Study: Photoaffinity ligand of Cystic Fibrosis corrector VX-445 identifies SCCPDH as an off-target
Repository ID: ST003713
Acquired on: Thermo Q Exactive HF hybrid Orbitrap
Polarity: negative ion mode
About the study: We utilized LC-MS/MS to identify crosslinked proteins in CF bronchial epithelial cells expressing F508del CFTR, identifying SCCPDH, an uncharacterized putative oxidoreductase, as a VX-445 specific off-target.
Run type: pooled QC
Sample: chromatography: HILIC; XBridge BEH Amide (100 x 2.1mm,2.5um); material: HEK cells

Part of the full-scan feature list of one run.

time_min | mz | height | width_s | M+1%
0.02 | 132.867 | 1.2e6 | 3 | -
0.04 | 336.859 | 1.1e6 | 3 | 5
0.04 | 482.789 | 2.6e5 | 3 | 12
0.14 | 132.867 | 4.1e5 | 9 | -
0.27 | 132.867 | 3.2e5 | 4 | -
0.36 | 132.867 | 3.4e5 | 3 | -
0.42 | 132.867 | 3.2e5 | 3 | -
0.45 | 132.867 | 3.1e5 | 6 | -
0.55 | 132.867 | 3.2e5 | 7 | -
0.60 | 112.985 | 3.1e5 | 7 | -
0.66 | 132.867 | 2.9e5 | 5 | -
0.74 | 116.928 | 2.6e5 | 70 | -
0.76 | 132.867 | 2.6e5 | 1 | -
0.81 | 132.867 | 2.7e5 | 10 | -
1.16 | 239.059 | 1.4e6 | 1 | -
1.16 | 165.040 | 1.3e6 | 1 | -
1.18 | 223.028 | 1.3e6 | 2 | -
1.19 | 581.141 | 3.4e5 | 4 | 39
1.19 | 87.003 | 2.0e6 | 2 | -
1.19 | 91.022 | 4.8e5 | 2 | -
1.19 | 655.160 | 3.7e5 | 4 | 50
1.20 | 106.041 | 3.3e5 | 1 | -
1.20 | 729.179 | 2.9e5 | 4 | 59
1.20 | 165.040 | 3.3e6 | 4 | 4
1.20 | 166.040 | 3.4e5 | 4 | 5
1.20 | 313.078 | 2.5e6 | 4 | 5
1.20 | 375.052 | 8.7e5 | 4 | 6
1.20 | 149.009 | 6.9e5 | 3 | -
1.21 | 329.047 | 5.6e5 | 4 | 7
1.21 | 314.078 | 4.4e5 | 4 | 10
1.21 | 521.083 | 2.8e5 | 5 | 39
1.22 | 419.051 | 3.3e5 | 7 | -
1.22 | 87.003 | 2.9e6 | 3 | -
1.22 | 86.007 | 6.5e5 | 2 | -
1.23 | 239.059 | 4.0e6 | 6 | 6
1.23 | 223.028 | 2.0e6 | 9 | 5
1.23 | 225.007 | 4.1e5 | 9 | -
1.23 | 447.064 | 1.1e6 | 5 | 29
1.23 | 371.066 | 6.0e5 | 4 | -
1.23 | 240.059 | 5.9e5 | 6 | 8
1.23 | 224.028 | 2.8e5 | 10 | 8
1.24 | 265.148 | 7.3e5 | 4 | 13
1.24 | 86.007 | 6.6e5 | 5 | -
1.24 | 298.047 | 2.6e5 | 4 | -
1.25 | 297.047 | 1.3e6 | 4 | 6
1.25 | 339.200 | 1.2e6 | 4 | 19
1.25 | 315.058 | 2.7e5 | 4 | -
1.25 | 326.188 | 3.9e5 | 4 | 9
1.26 | 373.045 | 1.9e6 | 5 | 22
1.27 | 325.184 | 2.1e6 | 4 | -
1.27 | 311.169 | 2.6e6 | 4 | 17
1.27 | 138.019 | 4.1e5 | 3 | 9
1.29 | 297.153 | 1.0e6 | 4 | 16
1.31 | 241.039 | 5.4e5 | 4 | 6
1.31 | 145.051 | 4.9e5 | 4 | 5
1.31 | 106.040 | 3.6e5 | 1 | -
1.31 | 287.044 | 3.0e5 | 4 | -
1.32 | 173.118 | 6.0e5 | 1 | -
1.32 | 300.026 | 3.7e5 | 4 | 9
1.33 | 299.026 | 2.1e6 | 4 | 4
1.35 | 173.118 | 8.8e5 | 3 | 11
1.35 | 242.176 | 1.7e6 | 4 | 14
1.37 | 106.040 | 4.2e5 | 2 | -
1.38 | 187.097 | 6.5e5 | 3 | 9
1.44 | 225.007 | 2.1e6 | 3 | 5
1.44 | 112.985 | 1.4e6 | 1 | -
1.44 | 226.007 | 3.2e5 | 3 | 7
1.45 | 289.024 | 2.7e5 | 3 | -
1.46 | 357.011 | 6.6e5 | 2 | -
1.46 | 433.009 | 2.6e5 | 3 | 18
1.47 | 112.985 | 4.5e6 | 3 | 2
1.47 | 573.391 | 1.2e6 | 3 | 27
1.47 | 248.080 | 3.6e5 | 3 | 4
1.47 | 497.167 | 4.8e5 | 3 | 27
1.49 | 353.049 | 4.6e5 | 4 | 22
1.66 | 159.066 | 4.9e5 | 4 | -
1.66 | 97.066 | 3.7e5 | 4 | 6
1.70 | 103.040 | 5.6e5 | 2 | -
1.72 | 103.040 | 6.1e5 | 3 | 5
1.75 | 131.034 | 4.3e5 | 5 | 6
1.75 | 129.055 | 2.9e5 | 4 | -
1.76 | 307.112 | 3.1e5 | 5 | -
1.77 | 245.093 | 1.6e7 | 4 | 3
1.77 | 491.194 | 1.8e6 | 4 | 26
1.77 | 246.097 | 1.4e6 | 4 | 6
1.77 | 231.931 | 3.3e5 | 11 | -
1.78 | 244.087 | 9.5e5 | 3 | -
1.78 | 291.099 | 2.9e5 | 4 | -
1.78 | 129.055 | 5.1e5 | 2 | -
1.82 | 202.108 | 3.9e5 | 2 | 11
1.83 | 192.066 | 6.4e5 | 5 | 10
1.83 | 117.055 | 3.1e5 | 8 | -
1.85 | 129.055 | 1.2e6 | 5 | 7
1.86 | 112.985 | 3.2e5 | 16 | -
1.88 | 117.018 | 8.0e5 | 1 | -
1.89 | 117.019 | 2.3e6 | 1 | -
1.90 | 146.965 | 3.9e5 | 2 | -
1.90 | 214.880 | 3.4e5 | 2 | -
1.94 | 117.018 | 8.6e6 | 3 | 5
1.94 | 73.029 | 6.3e5 | 4 | 3
